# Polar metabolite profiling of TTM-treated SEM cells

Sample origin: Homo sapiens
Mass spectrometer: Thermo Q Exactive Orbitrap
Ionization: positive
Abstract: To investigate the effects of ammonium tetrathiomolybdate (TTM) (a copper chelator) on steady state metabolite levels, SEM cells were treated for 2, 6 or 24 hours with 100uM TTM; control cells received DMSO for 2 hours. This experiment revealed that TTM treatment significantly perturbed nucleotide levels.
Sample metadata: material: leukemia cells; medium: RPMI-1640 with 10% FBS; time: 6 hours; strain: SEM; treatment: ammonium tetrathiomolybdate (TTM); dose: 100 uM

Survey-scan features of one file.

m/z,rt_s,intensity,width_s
180.077,203,2.1e5,8
766.539,203,2.0e5,11
187.092,203,2.0e5,7
241.151,203,1.9e5,9
229.091,203,1.9e5,33
512.417,203,1.7e5,9
97.101,203,1.6e5,14
136.022,203,1.6e5,13
128.071,203,1.4e5,20
118.123,204,3.1e5,30
254.103,204,2.5e5,21
524.959,204,2.4e5,21
141.103,204,2.3e5,16
112.040,204,2.1e5,26
266.114,204,2.0e5,44
358.114,204,1.5e5,6
270.316,205,2.9e5,51
223.108,205,2.3e5,60
136.087,205,2.2e5,10
82.053,205,2.0e5,9
158.166,205,1.9e5,10
311.124,205,1.8e5,11
194.093,205,1.7e5,11
147.056,206,4.4e5,17
224.103,206,4.2e5,36
718.540,206,2.3e5,18
255.098,208,5.8e5,32
234.134,208,5.8e5,31
383.074,208,3.1e5,34
169.069,208,3.0e5,29
124.040,208,2.4e5,15
327.136,208,2.3e5,5
355.064,208,2.2e5,28
237.049,208,2.2e5,7
91.054,208,2.1e5,13
313.176,208,1.8e5,38
124.059,208,1.4e5,9
846.907,209,7.9e5,11
231.098,209,5.3e5,25
215.067,209,4.3e5,15
354.076,209,4.0e5,23
135.056,209,2.9e5,30
284.077,209,2.0e5,20
300.202,209,1.9e5,29
254.066,209,1.9e5,38
163.076,209,1.7e5,44
229.200,209,1.6e5,29
122.072,210,8.1e5,11
411.945,210,5.3e5,23
176.082,210,3.1e5,10
252.087,210,2.2e5,59
260.113,210,1.8e5,18
123.092,210,1.7e5,14
144.066,211,8.7e5,15
523.957,211,8.5e5,22
214.071,211,8.3e5,57
197.056,211,8.1e5,14
242.114,211,5.2e5,28
214.091,211,5.0e5,47
217.082,211,4.5e5,20
114.055,211,3.3e5,14
175.080,211,3.2e5,13
815.637,211,2.0e5,18
327.119,211,1.7e5,6
344.228,211,1.5e5,8
328.103,211,1.4e5,17
763.601,211,1.4e5,16
229.119,212,6.7e5,24
273.120,212,5.8e5,13
428.952,212,4.1e5,22
301.103,212,2.3e5,30
200.103,212,2.2e5,23
116.071,212,2.1e5,18
336.110,212,2.0e5,37
222.077,212,1.5e5,10
240.106,212,1.5e5,10
129.066,212,1.4e5,13
185.070,212,1.3e5,7
213.099,213,7.1e5,49
172.116,213,3.5e5,101
150.113,213,3.3e5,17
248.113,213,2.8e5,18
111.494,213,2.5e5,36
313.144,213,2.4e5,40
276.108,213,2.3e5,15
282.098,213,2.1e5,30
182.045,213,2.0e5,8
187.080,213,1.5e5,9
122.048,213,1.4e5,6
449.970,214,9.8e5,32
155.045,214,7.1e5,15
412.937,214,5.3e5,29
189.087,214,4.3e5,14
170.093,214,4.1e5,21
172.074,214,3.6e5,14
283.093,214,3.2e5,25
230.066,214,2.8e5,30
274.092,214,2.3e5,23
258.081,214,2.3e5,49
224.092,214,2.2e5,69
